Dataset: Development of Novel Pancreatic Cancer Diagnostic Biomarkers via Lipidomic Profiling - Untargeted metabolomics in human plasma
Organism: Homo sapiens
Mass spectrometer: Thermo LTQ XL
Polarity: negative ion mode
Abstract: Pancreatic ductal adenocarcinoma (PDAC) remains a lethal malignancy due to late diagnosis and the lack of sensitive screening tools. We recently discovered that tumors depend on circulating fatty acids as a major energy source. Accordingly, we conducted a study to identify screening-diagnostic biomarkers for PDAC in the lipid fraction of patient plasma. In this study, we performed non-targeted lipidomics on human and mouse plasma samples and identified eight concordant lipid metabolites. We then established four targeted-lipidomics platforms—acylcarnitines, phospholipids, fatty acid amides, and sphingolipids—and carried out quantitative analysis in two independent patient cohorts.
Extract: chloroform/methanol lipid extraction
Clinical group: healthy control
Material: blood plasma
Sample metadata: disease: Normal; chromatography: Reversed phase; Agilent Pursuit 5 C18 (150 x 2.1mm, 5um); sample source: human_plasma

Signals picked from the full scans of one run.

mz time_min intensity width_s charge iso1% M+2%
267.122 2.49 6.2e4 5 - - -
481.278 2.60 7.6e4 5 - - -
265.147 2.64 5.6e4 7 - - -
174.955 2.75 2.2e5 68 - - -
170.944 2.75 1.6e5 69 - - -
306.918 2.75 1.1e5 47 - - -
233.154 2.75 9.6e4 6 - - -
240.928 2.75 7.4e4 38 - - -
112.985 2.87 1.7e6 40 - - -
91.004 2.87 2.9e5 3 - - -
168.989 2.87 1.4e5 113 - - -
242.942 2.87 1.2e5 54 - - -
212.978 2.88 2.4e5 87 - - -
238.931 2.88 2.1e5 58 - - -
483.294 2.88 1.4e5 4 - - -
154.974 2.88 7.6e4 52 - - -
311.167 2.95 6.6e4 15 - - -
91.004 3.07 1.7e5 4 - - -
460.285 3.10 7.1e4 5 - - -
427.271 3.13 5.7e5 7 1 23 31
391.295 3.14 4.2e6 7 1 26 3
459.282 3.14 3.4e5 7 - - -
449.253 3.14 1.6e5 8 - - -
248.959 3.21 3.6e5 34 - - -
180.972 3.21 3.5e5 71 - - -
316.946 3.21 1.6e5 33 - - -
325.183 3.21 1.4e5 10 - - -
306.917 3.21 9.8e4 22 - - -
293.178 3.21 9.6e4 6 - - -
154.974 3.21 6.5e4 30 - - -
241.180 3.22 7.2e4 3 - - -
250.144 3.26 6.9e5 6 1 16 -
376.224 3.27 4.3e4 3 - - -
323.170 3.36 2.3e5 6 - - -
277.165 3.36 6.7e4 5 - - -
315.138 3.36 5.0e4 4 - - -
313.141 3.37 1.2e5 6 - - -
297.242 3.41 3.6e4 6 - - -
384.933 3.42 5.0e4 28 - - -
339.198 3.43 1.0e5 11 - - -
129.975 3.43 3.1e4 15 - - -
310.930 3.43 3.0e4 4 - - -
243.196 3.50 3.7e4 3 - - -
91.004 3.50 3.1e4 8 - - -
485.280 3.53 5.5e4 18 - - -
512.297 3.55 2.2e5 6 - - -
586.312 3.57 1.1e5 5 - - -
562.312 3.58 1.0e5 5 - - -
498.260 3.58 6.7e4 3 - - -
606.299 3.68 2.8e4 3 - - -
473.280 3.69 3.6e5 6 1 30 -
538.312 3.69 2.5e5 6 1 27 -
378.239 3.69 9.3e4 6 - - -
317.211 3.69 3.2e4 3 - - -
157.011 3.72 4.1e4 24 - - -
249.148 3.78 9.5e4 5 - - -
612.328 3.80 1.3e5 5 - - -
349.240 3.81 5.3e4 3 - - -
588.327 3.83 2.9e5 5 1 30 -
524.275 3.83 2.4e5 5 1 26 -
526.312 3.83 6.0e4 4 - - -
500.275 3.85 2.2e5 5 1 25 -
564.328 3.87 1.8e6 5 1 30 6
295.226 3.87 6.1e4 4 - - -
476.276 3.88 5.9e5 4 1 25 -
554.299 3.88 7.5e4 6 - - -
632.315 3.89 6.1e4 7 - - -
465.283 3.92 4.1e4 3 - - -
346.175 3.93 5.6e4 4 - - -
608.315 3.95 8.2e4 10 - - -
379.232 3.96 6.0e4 5 - - -
248.959 3.98 1.4e5 7 - - -
180.972 3.98 1.1e5 8 - - -
316.946 3.98 5.7e4 6 - - -
102.957 3.98 4.5e4 5 - - -
157.011 4.00 4.7e4 9 - - -
590.343 4.02 9.7e4 4 - - -
566.343 4.03 1.1e5 4 - - -
271.227 4.04 4.0e4 4 - - -
480.307 4.06 6.5e4 6 - - -
154.974 4.06 6.1e4 7 - - -
540.328 4.07 3.8e6 7 1 28 5
102.976 4.07 6.6e4 2 - - -
128.974 4.08 4.2e4 4 - - -
452.276 4.09 3.7e5 5 1 21 -
532.296 4.09 3.1e4 5 - - -
110.984 4.09 3.0e4 4 - - -
530.299 4.10 9.9e4 9 - - -
339.231 4.13 4.9e5 5 1 24 -
297.242 4.15 1.1e5 5 - - -
218.971 4.15 4.6e4 13 - - -
566.343 4.16 1.2e6 5 1 29 5
556.315 4.16 5.5e4 5 - - -
478.292 4.17 1.8e5 5 1 25 -
634.330 4.18 6.9e4 6 - - -
301.216 4.20 9.7e4 4 - - -
271.227 4.22 4.3e5 4 1 16 -
339.214 4.22 1.0e5 4 - - -
277.216 4.24 6.5e4 4 - - -
102.957 4.25 6.1e4 16 - - -
154.974 4.25 2.7e4 7 - - -
524.333 4.27 1.4e5 4 - - -
436.281 4.27 1.0e5 4 - - -
465.339 4.27 7.6e4 9 - - -
495.313 4.30 6.4e4 5 - - -
554.344 4.31 1.1e5 6 1 26 -
157.011 4.31 4.8e4 13 - - -
297.242 4.31 4.0e4 4 - - -
248.959 4.35 3.0e5 12 - - -
316.946 4.35 1.5e5 11 - - -
384.934 4.35 5.5e4 9 - - -
238.931 4.35 4.5e4 9 - - -
174.955 4.35 2.8e4 7 - - -
306.918 4.35 2.7e4 6 - - -
526.348 4.37 6.6e4 4 - - -
479.354 4.38 8.8e4 10 - - -
327.232 4.39 1.0e6 5 1 24 -
395.218 4.39 1.9e5 5 1 24 -
745.607 4.39 9.3e4 9 1 54 -
509.328 4.40 6.3e4 4 - - -
283.242 4.40 5.9e4 3 - - -
480.307 4.42 5.9e4 3 - - -
659.546 4.47 8.2e4 6 - - -
735.577 4.47 6.6e4 7 - - -
303.232 4.48 2.6e5 5 - - -
180.972 4.48 2.1e5 18 - - -
349.261 4.48 1.4e5 2 - - -
465.302 4.49 1.6e6 5 1 29 -
112.985 4.49 7.9e5 21 - - -
493.370 4.49 1.2e5 4 - - -
359.290 4.50 1.3e5 3 - - -
669.576 4.50 1.2e5 9 - - -
396.216 4.50 9.2e4 4 - - -
299.258 4.51 1.4e5 3 - - -
445.330 4.51 9.2e4 4 - - -
389.207 4.52 1.9e5 4 - - -
279.232 4.53 5.8e5 4 1 20 -
363.208 4.53 3.9e5 4 1 19 -
480.307 4.54 6.2e5 4 1 24 -
329.247 4.54 1.3e5 3 - - -
453.205 4.54 1.1e5 3 - - -
568.359 4.56 8.9e5 7 1 30 5
558.331 4.57 4.1e4 3 - - -
218.971 4.58 3.1e4 3 - - -
157.011 4.63 4.3e4 7 - - -
794.506 4.63 2.9e4 3 - - -
479.317 4.64 6.9e4 8 - - -
507.386 4.65 3.6e4 5 - - -
102.957 4.67 5.7e4 6 - - -
238.931 4.67 4.5e4 5 - - -
306.917 4.69 2.6e4 3 - - -
299.258 4.72 1.8e5 5 - - -
327.289 4.73 1.9e5 7 - - -
464.312 4.73 1.7e5 4 - - -
316.946 4.74 3.2e5 14 - - -
441.393 4.74 1.1e5 3 - - -
297.242 4.74 9.2e4 4 - - -
580.337 4.74 8.9e4 3 - - -
521.401 4.74 5.3e4 6 - - -
452.921 4.74 4.7e4 4 - - -
248.959 4.75 5.7e5 14 - - -
180.972 4.75 4.3e5 13 - - -
493.334 4.75 1.8e5 8 1 31 -
384.934 4.75 1.3e5 14 - - -
365.207 4.75 1.0e5 4 - - -
174.956 4.75 3.9e4 12 - - -
255.232 4.76 1.1e5 4 - - -
325.273 4.76 7.0e4 4 - - -
339.208 4.76 6.8e4 3 - - -
507.349 4.78 6.5e4 6 - - -
112.985 4.82 1.6e6 12 - - -
391.223 4.83 8.6e4 6 - - -
365.223 4.84 6.4e4 5 - - -
281.247 4.85 3.3e5 5 1 18 -
139.007 4.85 4.8e4 12 - - -
349.234 4.85 4.4e4 5 - - -
425.361 4.86 4.9e4 3 - - -
344.279 4.87 1.3e5 5 - - -
334.250 4.88 1.9e5 3 - - -
397.367 4.88 1.1e5 3 - - -
393.276 4.88 9.0e4 8 - - -
293.174 4.88 5.2e4 15 - - -
102.957 4.89 6.7e4 10 - - -
404.300 4.91 4.7e4 3 - - -
306.918 4.91 3.1e4 3 - - -
238.931 4.93 4.2e4 5 - - -
157.011 4.93 4.1e4 3 - - -
387.321 4.96 1.2e5 6 - - -
377.292 4.97 1.6e5 5 - - -
379.290 4.97 4.8e4 3 - - -
299.232 4.99 6.7e4 4 - - -
881.513 4.99 3.3e4 4 - - -
346.175 5.00 1.4e6 5 1 19 -
564.341 5.00 8.8e5 5 1 35 7
857.513 5.03 1.6e5 7 1 47 -
833.514 5.06 2.2e5 7 1 46 13
883.529 5.08 5.8e4 8 - - -
577.372 5.10 3.5e4 2 - - -
411.381 5.10 2.8e4 2 - - -
859.529 5.12 7.4e4 9 1 58 -
